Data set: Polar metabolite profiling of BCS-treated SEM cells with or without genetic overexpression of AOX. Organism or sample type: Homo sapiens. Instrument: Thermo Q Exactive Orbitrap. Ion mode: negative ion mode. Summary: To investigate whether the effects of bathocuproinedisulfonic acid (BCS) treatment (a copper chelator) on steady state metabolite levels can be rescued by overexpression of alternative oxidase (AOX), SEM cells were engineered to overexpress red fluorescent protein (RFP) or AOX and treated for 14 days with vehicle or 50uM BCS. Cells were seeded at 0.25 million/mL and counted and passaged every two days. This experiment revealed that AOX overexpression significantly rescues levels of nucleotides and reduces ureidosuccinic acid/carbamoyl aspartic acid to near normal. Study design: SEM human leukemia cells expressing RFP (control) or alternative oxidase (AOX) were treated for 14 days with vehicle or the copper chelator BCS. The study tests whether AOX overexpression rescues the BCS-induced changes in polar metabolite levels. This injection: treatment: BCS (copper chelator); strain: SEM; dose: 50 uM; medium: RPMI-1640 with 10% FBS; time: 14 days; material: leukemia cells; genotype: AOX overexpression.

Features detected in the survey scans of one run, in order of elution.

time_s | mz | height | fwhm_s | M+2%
518 | 221.030 | 8.7e4 | 22 | -
518 | 223.046 | 5.8e4 | 12 | -
519 | 564.952 | 1.9e5 | 15 | -
519 | 254.015 | 1.3e5 | 24 | -
519 | 118.051 | 6.8e5 | 11 | -
519 | 151.040 | 2.1e5 | 35 | -
519 | 129.056 | 1.8e5 | 33 | -
519 | 308.098 | 1.7e5 | 12 | -
519 | 125.024 | 1.4e5 | 21 | -
519 | 197.996 | 1.2e5 | 15 | -
519 | 215.056 | 1.1e5 | 17 | -
519 | 423.039 | 9.6e4 | 24 | -
519 | 155.035 | 9.6e4 | 17 | -
519 | 561.970 | 9.4e4 | 12 | -
519 | 233.066 | 9.1e4 | 15 | -
519 | 74.025 | 7.2e4 | 23 | -
519 | 201.113 | 6.6e4 | 29 | -
519 | 86.033 | 6.0e4 | 6 | -
519 | 152.980 | 6.0e4 | 26 | -
519 | 113.061 | 5.9e4 | 15 | -
519 | 250.028 | 5.8e4 | 18 | -
521 | 565.946 | 9.9e4 | 14 | -
521 | 123.061 | 4.3e5 | 11 | -
521 | 395.064 | 2.2e5 | 15 | 24
521 | 211.001 | 1.5e5 | 9 | -
521 | 187.097 | 1.0e5 | 32 | -
521 | 361.039 | 1.0e5 | 14 | -
521 | 249.149 | 8.9e4 | 41 | -
521 | 387.078 | 8.8e4 | 11 | -
521 | 199.134 | 7.2e4 | 9 | -
521 | 313.004 | 6.6e4 | 26 | -
521 | 171.030 | 5.9e4 | 6 | -
521 | 129.024 | 5.8e4 | 11 | -
521 | 142.051 | 5.7e4 | 18 | -
522 | 563.949 | 6.3e5 | 15 | -
522 | 165.019 | 2.9e5 | 38 | -
522 | 269.014 | 1.6e5 | 11 | -
522 | 165.035 | 1.4e5 | 11 | -
522 | 371.019 | 1.3e5 | 14 | -
522 | 143.035 | 1.2e5 | 27 | -
522 | 413.075 | 1.1e5 | 12 | -
522 | 281.470 | 9.7e4 | 11 | -
522 | 379.049 | 8.2e4 | 11 | -
524 | 369.085 | 6.3e5 | 9 | -
524 | 317.049 | 9.9e4 | 11 | -
524 | 336.062 | 7.1e4 | 11 | -
524 | 357.067 | 7.2e5 | 12 | -
524 | 364.056 | 6.3e5 | 14 | -
524 | 337.058 | 2.6e5 | 12 | -
524 | 368.088 | 2.0e5 | 8 | -
524 | 320.965 | 1.3e5 | 14 | -
524 | 311.062 | 1.2e5 | 9 | -
524 | 346.992 | 1.0e5 | 10 | -
524 | 353.070 | 8.7e4 | 8 | -
524 | 187.022 | 8.7e4 | 9 | -
524 | 375.078 | 8.5e4 | 11 | -
524 | 177.040 | 8.1e4 | 18 | -
524 | 398.058 | 7.6e4 | 10 | -
524 | 413.056 | 7.1e4 | 16 | -
524 | 221.082 | 6.1e4 | 8 | -
524 | 112.999 | 5.8e4 | 24 | -
524 | 441.049 | 5.6e4 | 23 | -
525 | 255.992 | 1.3e6 | 9 | -
525 | 115.076 | 6.4e5 | 36 | -
525 | 364.991 | 4.4e5 | 3 | -
525 | 154.062 | 4.1e5 | 14 | -
525 | 380.064 | 3.3e5 | 14 | -
525 | 203.020 | 2.8e5 | 12 | -
525 | 165.046 | 1.7e5 | 9 | -
525 | 309.063 | 1.5e5 | 14 | -
525 | 137.007 | 1.5e5 | 11 | -
525 | 165.002 | 8.9e4 | 7 | -
525 | 93.001 | 7.0e4 | 27 | -
525 | 165.050 | 7.0e4 | 8 | -
525 | 177.092 | 6.8e4 | 26 | -
525 | 422.039 | 6.7e4 | 7 | -
525 | 362.054 | 6.4e4 | 4 | -
525 | 259.984 | 6.1e4 | 4 | -
525 | 258.984 | 5.8e4 | 4 | -
525 | 111.045 | 5.7e4 | 9 | -
525 | 133.087 | 5.6e4 | 17 | -
527 | 383.064 | 1.2e6 | 14 | -
527 | 448.019 | 4.0e5 | 9 | 4
527 | 430.008 | 3.3e5 | 10 | -
527 | 382.066 | 2.7e5 | 14 | -
527 | 380.067 | 1.4e5 | 17 | -
527 | 381.084 | 1.3e5 | 12 | -
527 | 402.014 | 8.4e4 | 9 | -
527 | 512.991 | 8.2e4 | 6 | -
527 | 545.080 | 6.3e4 | 9 | -
527 | 112.988 | 1.1e6 | 9 | -
527 | 163.073 | 1.0e6 | 12 | -
527 | 212.002 | 6.4e5 | 14 | -
527 | 80.965 | 5.8e5 | 38 | -
527 | 138.015 | 3.4e5 | 11 | -
527 | 129.092 | 2.8e5 | 35 | -
527 | 353.053 | 2.2e5 | 14 | -
527 | 233.030 | 2.2e5 | 33 | -
527 | 364.069 | 1.8e5 | 15 | -
527 | 198.986 | 1.3e5 | 30 | -
527 | 121.012 | 1.0e5 | 9 | -
527 | 98.025 | 9.8e4 | 33 | -
527 | 135.032 | 9.8e4 | 11 | -
527 | 112.012 | 9.7e4 | 35 | -
527 | 277.974 | 9.3e4 | 9 | -
527 | 261.149 | 8.1e4 | 19 | -
527 | 446.003 | 7.0e4 | 7 | -
527 | 100.988 | 7.0e4 | 26 | -
527 | 127.040 | 6.9e4 | 24 | -
527 | 348.029 | 6.6e4 | 26 | -
527 | 153.019 | 6.1e4 | 6 | -
528 | 401.057 | 5.8e5 | 34 | -
528 | 382.080 | 4.3e5 | 12 | -
528 | 419.068 | 1.6e5 | 26 | -
528 | 92.021 | 1.1e5 | 30 | -
528 | 395.046 | 9.3e4 | 7 | -
528 | 219.014 | 7.3e4 | 23 | -
528 | 380.049 | 6.7e4 | 6 | -
528 | 111.020 | 5.9e4 | 29 | -
528 | 96.009 | 5.6e4 | 11 | -
530 | 102.019 | 4.5e5 | 39 | -
530 | 347.026 | 4.4e5 | 24 | -
530 | 76.970 | 3.5e5 | 35 | -
530 | 148.033 | 3.3e5 | 32 | -
530 | 435.078 | 2.4e5 | 12 | -
530 | 265.056 | 1.9e5 | 13 | -
530 | 118.014 | 9.4e4 | 29 | -
530 | 126.020 | 6.6e4 | 21 | -
530 | 405.048 | 6.4e4 | 9 | -
530 | 303.035 | 6.2e4 | 13 | -
531 | 410.046 | 8.4e4 | 10 | -
531 | 92.047 | 3.1e5 | 7 | -
531 | 115.040 | 2.3e5 | 35 | -
531 | 281.248 | 1.2e5 | 33 | -
531 | 242.080 | 1.2e5 | 6 | -
531 | 130.998 | 1.1e5 | 20 | -
531 | 116.035 | 1.0e5 | 45 | -
531 | 144.030 | 9.4e4 | 32 | -
531 | 448.122 | 8.5e4 | 6 | -
531 | 292.072 | 7.1e4 | 7 | -
531 | 220.147 | 6.7e4 | 3 | -
531 | 382.034 | 6.3e4 | 4 | -
531 | 277.181 | 5.8e4 | 4 | -
533 | 439.148 | 7.9e5 | 7 | 3
533 | 425.086 | 1.2e5 | 12 | -
533 | 171.006 | 6.9e5 | 7 | -
533 | 88.040 | 6.0e5 | 10 | -
533 | 318.096 | 4.3e5 | 9 | -
533 | 220.179 | 3.4e5 | 33 | -
533 | 106.996 | 3.0e5 | 32 | -
533 | 223.028 | 2.3e5 | 34 | -
533 | 341.073 | 2.3e5 | 6 | -
533 | 74.991 | 1.8e5 | 33 | -
533 | 157.087 | 1.7e5 | 33 | -
533 | 382.062 | 1.7e5 | 6 | -
533 | 95.980 | 1.7e5 | 35 | -
533 | 116.983 | 1.6e5 | 36 | -
533 | 145.051 | 1.5e5 | 109 | -
533 | 197.022 | 1.3e5 | 6 | -
533 | 339.057 | 1.2e5 | 10 | -
533 | 363.055 | 1.0e5 | 4 | -
533 | 137.024 | 9.9e4 | 32 | -
533 | 290.990 | 9.7e4 | 12 | -
533 | 319.048 | 8.8e4 | 4 | -
533 | 241.217 | 7.3e4 | 33 | -
533 | 458.902 | 6.2e4 | 26 | -
533 | 506.095 | 6.2e4 | 6 | -
534 | 349.058 | 1.2e6 | 4 | -
534 | 348.062 | 3.0e5 | 4 | -
534 | 245.030 | 2.9e5 | 12 | -
534 | 432.024 | 1.7e5 | 6 | -
534 | 256.095 | 1.5e5 | 9 | -
534 | 372.032 | 1.0e5 | 7 | -
534 | 192.023 | 1.2e6 | 12 | -
534 | 381.981 | 9.6e5 | 10 | -
534 | 392.052 | 5.3e5 | 4 | -
534 | 390.048 | 4.2e5 | 5 | -
534 | 218.030 | 4.0e5 | 42 | -
534 | 383.986 | 3.4e5 | 9 | -
534 | 278.998 | 2.2e5 | 4 | -
534 | 361.022 | 2.2e5 | 4 | -
534 | 239.059 | 1.9e5 | 35 | -
534 | 136.040 | 1.8e5 | 35 | -
534 | 286.919 | 1.2e5 | 9 | -
534 | 389.053 | 1.2e5 | 4 | -
534 | 478.067 | 9.1e4 | 4 | -
534 | 294.179 | 8.9e4 | 7 | -
534 | 230.979 | 8.3e4 | 12 | -
534 | 371.083 | 7.4e4 | 3 | -
534 | 321.014 | 7.3e4 | 6 | -
534 | 529.084 | 7.1e4 | 4 | -
534 | 223.046 | 6.9e4 | 6 | -
534 | 479.084 | 6.8e4 | 4 | -
534 | 331.049 | 5.8e4 | 4 | -
534 | 356.030 | 5.6e4 | 10 | -
536 | 390.036 | 3.9e5 | 16 | -
536 | 433.131 | 1.1e5 | 9 | -
536 | 557.143 | 8.2e4 | 9 | -
536 | 665.122 | 6.1e4 | 9 | -
536 | 105.019 | 6.8e5 | 19 | -
